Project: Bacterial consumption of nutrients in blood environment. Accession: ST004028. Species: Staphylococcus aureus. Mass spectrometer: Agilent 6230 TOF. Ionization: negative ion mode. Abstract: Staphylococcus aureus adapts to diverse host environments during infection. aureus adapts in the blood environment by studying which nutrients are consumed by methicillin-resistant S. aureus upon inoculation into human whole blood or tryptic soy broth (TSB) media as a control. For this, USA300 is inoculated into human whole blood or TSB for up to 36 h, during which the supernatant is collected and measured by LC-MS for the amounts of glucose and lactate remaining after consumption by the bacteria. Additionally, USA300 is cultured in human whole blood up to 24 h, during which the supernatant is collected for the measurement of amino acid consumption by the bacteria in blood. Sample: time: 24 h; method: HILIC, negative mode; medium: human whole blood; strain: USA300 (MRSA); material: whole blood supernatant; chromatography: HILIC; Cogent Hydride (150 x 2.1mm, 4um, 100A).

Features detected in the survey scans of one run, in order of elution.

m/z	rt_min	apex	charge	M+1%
999.041	1.39	1.4e4	-	-
1007.040	1.39	1.4e4	-	-
907.031	1.39	1.4e4	-	-
989.041	1.39	1.4e4	-	-
941.035	1.39	1.4e4	-	-
813.021	1.39	1.4e4	-	-
927.036	1.39	1.4e4	-	-
835.025	1.39	1.3e4	-	-
911.031	1.39	1.3e4	-	-
1031.047	1.39	1.3e4	-	-
947.035	1.39	1.3e4	-	-
811.023	1.39	1.3e4	-	-
987.038	1.39	1.3e4	-	-
1025.041	1.39	1.3e4	-	-
847.023	1.39	1.3e4	-	-
975.038	1.39	1.3e4	-	-
857.027	1.39	1.3e4	-	-
831.027	1.39	1.3e4	-	-
1015.039	1.39	1.3e4	-	-
1093.050	1.39	1.3e4	-	-
973.038	1.39	1.3e4	-	-
1017.044	1.39	1.3e4	-	-
1011.042	1.39	1.3e4	-	-
845.026	1.39	1.3e4	-	-
925.032	1.39	1.3e4	-	-
1003.039	1.39	1.3e4	-	-
895.031	1.39	1.3e4	-	-
851.028	1.39	1.3e4	-	-
1033.044	1.39	1.3e4	-	-
789.020	1.39	1.3e4	-	-
779.022	1.39	1.3e4	-	-
1029.045	1.39	1.3e4	-	-
797.021	1.39	1.3e4	-	-
1027.039	1.39	1.3e4	-	-
993.040	1.39	1.3e4	-	-
775.024	1.39	1.3e4	-	-
1005.039	1.39	1.3e4	-	-
763.018	1.39	1.3e4	-	-
821.023	1.39	1.2e4	-	-
1021.054	1.39	1.2e4	-	-
825.024	1.39	1.2e4	-	-
965.038	1.39	1.2e4	-	-
1041.048	1.39	1.2e4	-	-
785.022	1.39	1.2e4	-	-
1047.044	1.39	1.2e4	-	-
1063.046	1.39	1.2e4	-	-
819.024	1.39	1.2e4	-	-
1053.045	1.39	1.2e4	-	-
793.020	1.39	1.2e4	-	-
1069.049	1.39	1.2e4	-	-
1059.043	1.39	1.2e4	-	-
757.017	1.39	1.2e4	-	-
893.029	1.39	1.2e4	-	-
1019.037	1.39	1.2e4	-	-
1009.042	1.39	1.1e4	-	-
787.020	1.39	1.1e4	-	-
791.019	1.39	1.1e4	-	-
799.021	1.39	1.1e4	-	-
1073.047	1.39	1.1e4	-	-
1095.050	1.39	1.1e4	-	-
1087.048	1.39	1.1e4	-	-
1051.043	1.39	1.1e4	-	-
268.995	1.39	1.0e4	-	-
777.019	1.39	1.0e4	-	-
739.014	1.39	9.6e3	-	-
607.264	1.41	3.2e4	-	-
532.840	1.41	2.4e4	-	-
475.005	1.41	1.5e4	-	-
521.206	1.41	1.1e4	-	-
304.991	1.42	2.2e4	-	-
284.989	1.42	1.5e4	-	-
567.232	1.42	1.3e4	-	-
453.028	1.44	3.0e4	-	-
156.924	1.44	2.1e4	-	-
439.012	1.46	2.7e4	-	-
384.951	1.47	3.3e4	-	-
328.991	1.47	3.2e4	-	-
224.023	1.47	2.4e4	-	-
216.928	1.47	2.3e4	-	-
296.985	1.47	2.3e4	-	-
309.999	1.47	1.9e4	-	-
212.910	1.47	1.8e4	-	-
252.018	1.47	1.7e4	-	-
646.792	1.47	1.5e4	-	-
410.997	1.47	1.5e4	-	-
750.775	1.47	1.5e4	-	-
1053.873	1.47	1.4e4	-	-
343.010	1.47	1.3e4	-	-
114.933	1.49	2.6e4	-	-
700.868	1.49	2.6e4	-	-
286.980	1.49	2.4e4	-	-
169.833	1.49	2.4e4	-	-
491.230	1.49	2.4e4	-	-
158.950	1.49	2.3e4	-	-
157.047	1.49	1.9e4	-	-
798.845	1.49	1.9e4	-	-
151.027	1.49	1.8e4	-	-
505.243	1.49	1.7e4	-	-
303.030	1.49	1.5e4	-	-
477.215	1.49	1.4e4	-	-
602.892	1.49	1.2e4	-	-
716.843	1.49	1.2e4	-	-
88.987	1.49	1.1e4	-	-
455.006	1.49	8.9e3	-	-
814.820	1.49	8.5e3	-	-
498.908	1.49	8.3e3	-	-
1055.892	1.51	3.1e4	-	-
514.282	1.51	2.9e4	-	-
152.001	1.51	2.8e4	-	-
493.210	1.51	2.6e4	-	-
1175.071	1.51	2.2e4	-	-
495.179	1.51	2.2e4	-	-
619.287	1.51	2.2e4	1	47
181.045	1.51	2.0e4	-	-
394.057	1.51	1.9e4	-	-
342.051	1.51	1.6e4	-	-
498.140	1.51	1.5e4	-	-
1057.896	1.51	1.3e4	-	-
238.069	1.51	1.0e4	-	-
595.283	1.51	9.9e3	-	-
324.015	1.51	9.6e3	-	-
285.047	1.51	7.3e3	-	-
117.017	1.52	3.0e4	-	-
596.883	1.52	2.4e4	-	-
308.986	1.52	2.3e4	-	-
465.178	1.52	2.0e4	-	-
599.318	1.52	1.8e4	-	-
507.222	1.52	1.8e4	-	-
748.939	1.52	1.6e4	-	-
459.949	1.52	1.5e4	-	-
59.014	1.52	1.2e4	-	-
428.090	1.52	1.2e4	-	-
450.023	1.52	8.6e3	-	-
545.131	1.52	6.3e3	-	-
601.053	1.54	2.2e4	-	-
284.985	1.54	2.2e4	-	-
694.861	1.54	1.9e4	-	-
453.033	1.54	1.9e4	-	-
531.002	1.54	1.8e4	-	-
486.913	1.54	1.2e4	-	-
327.056	1.54	8.1e3	-	-
426.128	1.56	3.1e4	-	-
320.891	1.56	6.4e3	-	-
479.021	1.57	2.8e4	-	-
524.103	1.57	2.2e4	-	-
680.860	1.57	1.5e4	-	-
700.174	1.57	1.3e4	-	-
1018.975	1.57	1.1e4	-	-
62.964	1.57	9.4e3	-	-
1116.956	1.57	6.5e3	-	-
434.854	1.57	6.2e3	-	-
233.947	1.59	2.4e4	-	-
872.307	1.59	1.3e4	-	-
555.208	1.59	1.2e4	-	-
576.998	1.59	1.2e4	-	-
653.190	1.59	1.1e4	-	-
621.227	1.59	1.1e4	-	-
456.102	1.59	9.2e3	-	-
157.008	1.59	8.7e3	-	-
719.205	1.59	8.7e3	-	-
496.862	1.59	8.5e3	-	-
586.852	1.61	2.1e4	-	-
428.856	1.61	1.9e4	-	-
608.835	1.61	1.6e4	-	-
624.807	1.61	1.4e4	-	-
632.787	1.61	1.2e4	-	-
631.204	1.61	6.9e3	-	-
335.960	1.61	6.7e3	-	-
1115.948	1.62	2.7e4	-	-
629.188	1.62	1.7e4	-	-
310.004	1.62	9.3e3	-	-
826.770	1.62	8.8e3	-	-
178.936	1.62	7.6e3	-	-
605.190	1.62	7.5e3	-	-
565.187	1.62	6.9e3	-	-
503.974	1.62	6.5e3	-	-
860.482	1.62	6.2e3	-	-
224.865	1.62	6.1e3	-	-
210.042	1.64	3.1e4	-	-
136.945	1.64	1.4e4	-	-
454.114	1.64	1.0e4	-	-
965.063	1.64	9.4e3	-	-
747.129	1.64	9.2e3	-	-
883.059	1.64	8.4e3	-	-
664.254	1.64	7.0e3	-	-
525.957	1.64	6.8e3	-	-
571.130	1.66	1.9e4	1	27
671.134	1.66	1.3e4	-	-
987.046	1.66	1.0e4	-	-
1085.022	1.66	1.0e4	-	-
115.919	1.66	9.6e3	-	-
535.151	1.66	8.1e3	-	-
670.042	1.66	7.2e3	-	-
869.074	1.66	7.0e3	-	-
785.084	1.66	6.9e3	-	-
92.006	1.66	6.8e3	-	-
889.064	1.66	5.9e3	-	-
231.967	1.67	2.4e4	-	-
644.258	1.67	6.8e3	-	-
1065.928	1.67	6.8e3	-	-
642.242	1.69	2.7e4	1	40
126.996	1.69	1.5e4	-	-
259.020	1.69	1.5e4	-	-
1057.917	1.69	8.8e3	-	-
442.086	1.71	2.8e4	1	39
544.267	1.71	2.8e4	1	37
364.056	1.71	2.7e4	-	-
622.273	1.71	2.5e4	-	-
620.260	1.71	2.5e4	-	-
418.041	1.71	2.5e4	-	-
524.297	1.71	1.8e4	-	-
459.205	1.71	1.8e4	-	-
454.196	1.71	1.5e4	-	-
340.055	1.71	1.2e4	-	-
891.386	1.71	1.2e4	-	-
546.278	1.71	1.1e4	-	-
422.988	1.71	1.1e4	-	-
582.186	1.71	9.7e3	-	-
416.126	1.71	9.6e3	-	-
770.192	1.71	8.9e3	-	-
836.481	1.71	8.7e3	-	-
596.262	1.71	7.4e3	-	-
344.039	1.71	6.3e3	-	-
208.958	1.72	3.4e4	-	-
388.060	1.72	3.3e4	-	-
300.044	1.72	3.1e4	-	-
414.854	1.72	2.8e4	-	-
550.085	1.72	2.2e4	-	-
263.021	1.72	2.0e4	-	-
320.061	1.72	1.7e4	-	-
286.033	1.72	1.7e4	-	-
161.042	1.72	1.7e4	-	-
288.004	1.72	1.7e4	-	-
500.231	1.72	1.6e4	-	-
403.059	1.72	1.4e4	-	-
419.059	1.72	1.2e4	-	-
225.080	1.72	1.1e4	-	-
355.055	1.72	1.1e4	-	-
262.046	1.72	1.1e4	-	-
508.896	1.72	1.0e4	-	-
438.033	1.72	1.0e4	-	-
589.017	1.72	9.9e3	-	-
611.883	1.72	9.9e3	-	-
556.794	1.72	9.6e3	-	-
389.069	1.72	9.4e3	-	-
336.069	1.72	8.2e3	-	-
646.257	1.72	7.9e3	-	-
458.823	1.72	7.7e3	-	-
313.043	1.72	7.3e3	-	-
625.893	1.72	7.1e3	-	-
530.110	1.72	6.8e3	-	-
497.163	1.72	6.7e3	-	-
466.069	1.72	6.6e3	-	-
765.366	1.72	6.5e3	-	-
534.807	1.72	6.3e3	-	-
354.886	1.74	2.8e4	-	-
181.046	1.74	2.7e4	-	-
491.039	1.74	2.2e4	-	-
507.122	1.74	2.1e4	-	-
316.893	1.74	2.1e4	-	-
274.919	1.74	2.0e4	-	-
734.208	1.74	2.0e4	-	-
159.022	1.74	1.9e4	-	-
165.032	1.74	1.8e4	-	-
188.052	1.74	1.7e4	-	-
396.854	1.74	1.7e4	-	-
610.996	1.74	1.5e4	-	-
243.007	1.74	1.5e4	-	-
514.245	1.74	1.4e4	-	-
498.287	1.74	1.3e4	-	-
371.987	1.74	1.2e4	-	-
238.977	1.74	1.2e4	-	-
334.069	1.74	1.2e4	-	-
447.182	1.74	1.1e4	-	-
378.905	1.74	1.1e4	-	-
380.852	1.74	1.1e4	-	-
145.014	1.74	1.1e4	-	-
624.200	1.74	1.1e4	-	-
513.161	1.74	1.0e4	-	-
194.030	1.74	1.0e4	-	-
483.150	1.74	1.0e4	-	-
451.948	1.74	9.0e3	-	-
768.018	1.74	7.8e3	-	-
618.245	1.74	7.3e3	-	-
568.261	1.74	6.7e3	-	-
174.946	1.76	2.4e4	-	-
364.948	1.76	2.1e4	-	-
354.124	1.76	2.0e4	-	-
88.987	1.76	1.9e4	-	-
507.204	1.76	1.7e4	-	-
85.028	1.76	1.6e4	-	-
655.255	1.76	1.5e4	-	-
78.918	1.76	1.4e4	-	-
298.886	1.76	1.4e4	-	-
486.207	1.76	1.4e4	-	-
398.102	1.76	1.3e4	-	-
80.916	1.76	1.3e4	-	-
309.005	1.76	1.3e4	-	-
508.203	1.76	1.2e4	-	-
736.337	1.76	1.1e4	1	71
708.975	1.76	1.0e4	-	-
410.920	1.76	9.9e3	-	-
494.180	1.76	9.7e3	-	-
319.001	1.76	9.4e3	-	-
129.019	1.77	2.8e4	-	-
182.032	1.77	2.7e4	-	-
217.016	1.77	2.7e4	-	-
413.964	1.77	2.6e4	-	-
370.994	1.77	2.3e4	-	-
734.223	1.77	2.2e4	-	-
105.018	1.77	2.2e4	-	-
467.157	1.77	2.2e4	-	-
521.138	1.77	2.1e4	-	-
150.020	1.77	2.0e4	-	-
541.159	1.77	1.9e4	-	-
189.020	1.77	1.8e4	-	-
451.184	1.77	1.8e4	-	-
312.944	1.77	1.8e4	-	-
330.952	1.77	1.7e4	-	-
213.010	1.77	1.6e4	-	-
200.092	1.77	1.5e4	-	-
421.143	1.77	1.4e4	-	-
631.898	1.77	1.4e4	-	-
332.952	1.77	1.4e4	-	-
381.108	1.77	1.4e4	-	-
163.032	1.77	1.3e4	-	-
707.308	1.77	1.1e4	-	-
365.048	1.77	1.1e4	-	-
527.915	1.77	1.1e4	-	-
140.991	1.77	1.1e4	-	-
168.017	1.77	1.0e4	-	-
130.049	1.77	1.0e4	-	-
394.855	1.77	9.8e3	-	-
221.950	1.77	9.4e3	-	-
528.258	1.77	8.9e3	-	-
300.886	1.77	8.9e3	-	-
482.068	1.77	8.0e3	-	-
353.207	1.77	7.5e3	-	-
354.062	1.79	2.4e4	-	-
721.321	1.79	2.2e4	1	59
729.875	1.79	2.0e4	-	-
749.350	1.79	1.9e4	1	44
171.010	1.79	1.5e4	-	-
515.203	1.79	1.4e4	-	-
479.171	1.79	1.4e4	-	-
827.852	1.79	1.2e4	-	-
398.109	1.79	1.2e4	-	-
130.997	1.79	1.1e4	-	-
516.235	1.79	1.1e4	-	-
476.209	1.79	9.8e3	-	-
495.182	1.79	9.7e3	-	-
763.366	1.79	7.9e3	-	-
323.157	1.79	6.7e3	-	-
487.210	1.81	3.3e4	1	34
501.223	1.81	3.2e4	-	-
487.129	1.81	2.7e4	1	41
517.216	1.81	2.6e4	1	40
735.336	1.81	2.5e4	-	-
501.143	1.81	2.2e4	-	-
363.120	1.81	2.1e4	-	-
412.142	1.81	1.9e4	-	-
407.137	1.81	1.7e4	-	-
468.142	1.81	1.7e4	-	-
248.026	1.81	1.6e4	-	-
384.082	1.81	1.4e4	-	-
266.980	1.81	1.3e4	-	-
176.841	1.81	1.3e4	-	-
573.181	1.81	1.3e4	-	-
597.184	1.81	1.2e4	-	-
537.208	1.81	1.1e4	-	-
744.767	1.81	1.1e4	-	-
341.196	1.81	1.0e4	-	-
180.838	1.81	1.0e4	-	-
190.026	1.81	9.3e3	-	-
469.123	1.81	9.0e3	-	-
178.887	1.81	8.5e3	-	-
345.024	1.81	7.8e3	-	-
547.220	1.81	7.8e3	-	-
849.369	1.81	7.4e3	-	-
951.077	1.81	7.2e3	-	-
568.241	1.81	7.1e3	-	-
475.216	1.82	3.4e4	-	-
322.004	1.82	2.4e4	-	-
189.024	1.82	2.0e4	-	-
530.273	1.82	1.8e4	-	-
479.161	1.82	1.7e4	-	-
424.066	1.82	1.7e4	-	-
268.991	1.82	1.6e4	-	-
265.145	1.82	1.6e4	-	-
414.090	1.82	1.5e4	-	-
473.118	1.82	1.5e4	-	-
199.971	1.82	1.4e4	-	-
310.007	1.82	1.2e4	-	-
490.198	1.82	1.2e4	-	-
475.108	1.82	1.2e4	-	-
284.985	1.82	1.0e4	-	-
311.006	1.82	1.0e4	-	-
536.214	1.82	9.8e3	-	-
241.006	1.82	9.7e3	-	-
152.010	1.82	8.7e3	-	-
